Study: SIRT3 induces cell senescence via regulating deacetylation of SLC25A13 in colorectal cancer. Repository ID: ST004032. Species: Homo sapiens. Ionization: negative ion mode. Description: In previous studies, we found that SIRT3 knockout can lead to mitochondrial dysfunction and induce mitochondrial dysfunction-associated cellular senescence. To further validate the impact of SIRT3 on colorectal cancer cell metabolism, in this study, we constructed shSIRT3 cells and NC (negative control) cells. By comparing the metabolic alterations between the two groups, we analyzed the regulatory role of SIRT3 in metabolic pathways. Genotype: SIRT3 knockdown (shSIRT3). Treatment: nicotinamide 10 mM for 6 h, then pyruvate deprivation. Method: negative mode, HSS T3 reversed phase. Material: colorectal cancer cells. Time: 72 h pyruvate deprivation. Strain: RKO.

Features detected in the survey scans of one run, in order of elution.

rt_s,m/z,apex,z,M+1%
544,197.8883,1.4e6,-,-
544,216.8755,1.0e6,-,-
544,168.8854,3.3e5,-,-
544,470.1584,3.2e5,-,-
545,131.0695,1.1e6,-,-
545,223.8986,5.2e5,-,-
545,513.1528,4.2e5,-,-
545,273.0057,2.4e5,-,-
546,226.1072,2.0e6,1,11
546,105.0440,1.9e5,-,-
547,253.0707,8.2e5,-,-
547,315.1735,7.9e5,-,-
547,362.8741,5.8e5,-,-
547,159.8851,2.5e5,-,-
547,339.8371,2.2e5,-,-
547,342.8528,1.7e5,-,-
548,179.0334,6.4e5,-,-
548,349.8662,5.5e5,-,-
548,189.0765,2.2e5,-,-
548,484.7877,2.2e5,-,-
548,217.1068,1.9e5,-,-
550,183.0647,7.3e5,-,-
550,208.0601,1.8e5,-,-
551,194.9227,9.1e5,-,-
551,340.8523,4.1e5,-,-
551,271.0666,3.6e5,-,-
551,135.0434,3.1e5,-,-
551,218.0480,3.0e5,-,-
551,261.1334,2.9e5,-,-
551,229.9359,2.7e5,-,-
551,311.8423,1.9e5,-,-
552,207.9172,1.7e6,-,-
552,221.9015,1.5e6,-,-
552,338.8577,1.2e6,-,-
552,308.8628,8.7e5,-,-
552,187.9403,5.5e5,-,-
552,182.8951,2.9e5,-,-
552,209.9175,2.5e5,-,-
552,192.9310,1.8e5,-,-
553,89.9239,4.1e5,-,-
553,260.0918,4.1e5,-,-
554,122.0341,9.4e5,-,-
554,122.0310,3.0e5,-,-
554,104.0236,1.8e5,-,-
554,363.8747,1.6e5,-,-
555,206.0808,2.1e6,-,-
555,148.0499,7.9e5,-,-
555,453.0409,5.6e5,-,-
555,310.8632,3.3e5,-,-
555,141.0903,2.2e5,-,-
555,193.0717,1.7e5,-,-
555,690.2890,1.6e5,-,-
556,343.1385,1.8e6,1,16
556,129.0539,1.5e6,1,8
556,185.0804,9.0e5,-,-
556,104.9262,6.3e5,-,-
556,350.1167,3.4e5,-,-
556,297.1333,3.2e5,-,-
556,254.0660,3.2e5,-,-
556,148.9373,2.8e5,-,-
556,263.1490,2.8e5,-,-
556,452.1483,2.1e5,-,-
556,222.9014,1.8e5,-,-
557,244.0637,3.9e5,-,-
557,335.8605,3.2e5,-,-
557,110.0423,2.4e5,-,-
557,210.0759,1.7e5,-,-
558,628.3000,8.0e5,1,35
558,166.0493,2.4e5,-,-
558,119.9133,2.1e5,-,-
559,686.3052,2.2e5,-,-
560,134.0454,1.9e6,-,-
560,408.1221,9.6e5,-,-
560,333.0903,5.1e5,-,-
560,212.0915,4.0e5,-,-
560,276.0866,3.9e5,-,-
560,458.1047,2.3e5,-,-
561,343.2047,5.3e5,-,-
561,179.0334,5.0e5,-,-
561,165.0540,4.1e5,-,-
561,255.1128,3.6e5,-,-
561,191.9272,2.8e5,-,-
561,187.9273,2.8e5,-,-
561,446.1951,2.7e5,-,-
561,359.1336,1.8e5,-,-
562,127.0746,8.0e5,-,-
563,135.0434,3.2e5,-,-
563,207.0648,2.3e5,-,-
563,425.1374,2.3e5,-,-
564,400.1897,5.8e5,-,-
564,450.0163,3.0e5,-,-
564,305.0951,2.4e5,-,-
565,475.1190,1.1e6,1,22
565,373.0825,7.7e5,-,-
565,392.1848,7.0e5,-,-
565,273.1237,6.6e5,-,-
565,703.2093,5.8e5,1,34
565,429.1135,5.2e5,-,-
565,397.1763,4.0e5,-,-
565,146.9216,3.6e5,-,-
565,596.9549,3.3e5,-,-
565,440.9965,3.2e5,-,-
565,681.2973,3.0e5,-,-
565,406.0276,2.8e5,-,-
565,455.0208,2.8e5,-,-
565,414.0964,2.8e5,-,-
565,458.0199,2.7e5,-,-
565,468.0147,2.6e5,-,-
565,449.0299,2.4e5,-,-
565,757.1267,2.2e5,-,-
565,519.0121,2.0e5,-,-
565,502.2209,2.0e5,-,-
565,481.9997,1.8e5,-,-
565,196.8928,1.8e5,-,-
565,288.1265,1.7e5,-,-
565,482.0806,1.7e5,-,-
565,598.9552,1.7e5,-,-
565,189.1116,1.6e5,-,-
566,496.0228,5.6e5,1,29
566,345.1113,4.2e5,-,-
566,492.0283,3.5e5,-,-
566,323.1059,3.3e5,-,-
566,406.1427,2.6e5,-,-
566,317.1163,2.5e5,-,-
566,164.0336,2.0e5,-,-
566,345.1842,1.9e5,-,-
567,84.0266,2.7e5,-,-
567,144.9415,2.6e5,-,-
567,244.0272,2.3e5,-,-
567,303.1372,2.0e5,-,-
567,153.8982,2.0e5,-,-
567,257.0957,1.9e5,-,-
567,542.2157,1.6e5,-,-
568,332.2180,2.6e5,-,-
568,209.0654,2.5e5,-,-
568,422.1376,2.3e5,-,-
569,387.0020,7.1e5,-,-
569,389.0025,3.0e5,-,-
569,149.0227,1.8e5,-,-
569,573.2943,1.7e5,-,-
570,1038.0181,6.9e5,2,117
570,448.1532,4.8e5,-,-
570,205.0340,1.6e5,-,-
571,287.0213,6.7e5,-,-
571,92.9271,3.4e5,-,-
571,209.0780,2.5e5,-,-
571,125.0953,2.5e5,-,-
571,171.9322,1.9e5,-,-
572,91.9193,2.0e5,-,-
573,103.9184,1.9e6,-,-
573,326.8287,2.8e5,-,-
573,157.0853,2.8e5,-,-
573,377.0833,2.4e5,-,-
574,333.0903,1.5e6,1,19
574,401.0764,4.0e5,1,32
575,188.9315,9.3e5,-,-
575,163.0384,2.1e5,-,-
576,542.2158,5.8e5,-,-
576,574.2783,3.0e5,-,-
576,482.7874,2.0e5,-,-
577,180.8980,9.7e5,-,-
577,90.9317,8.3e5,-,-
577,87.9235,8.3e5,-,-
577,189.9301,8.2e5,-,-
577,102.9469,7.4e5,-,-
577,214.1435,7.3e5,-,-
577,213.8697,3.8e5,-,-
577,334.8623,3.2e5,-,-
577,353.8472,3.0e5,-,-
577,355.8483,1.7e5,-,-
578,193.0491,3.4e5,-,-
578,215.0337,1.8e5,-,-
579,93.0076,4.9e5,-,-
579,175.0609,3.7e5,-,-
580,324.9639,8.0e5,-,-
580,498.9775,3.2e5,-,-
581,258.9148,6.4e5,-,-
581,269.1303,4.3e5,-,-
581,145.9399,2.3e5,-,-
583,150.0655,3.4e5,-,-
583,244.0638,2.5e5,-,-
583,131.0347,2.3e5,-,-
584,82.0280,7.3e5,-,-
584,91.0283,4.3e5,-,-
584,123.0545,3.8e5,-,-
584,249.0216,2.6e5,-,-
584,116.0236,2.4e5,-,-
584,160.0499,2.1e5,-,-
584,146.0342,2.1e5,-,-
584,144.0550,2.0e5,-,-
584,90.0079,1.8e5,-,-
584,173.0552,1.7e5,-,-
585,207.0107,4.6e5,-,-
585,199.0961,3.2e5,-,-
586,386.2104,4.7e5,-,-
586,508.0285,3.9e5,-,-
588,371.0581,1.2e6,1,24
588,144.0437,1.0e6,-,-
588,321.1906,3.1e5,-,-
588,212.0915,3.0e5,-,-
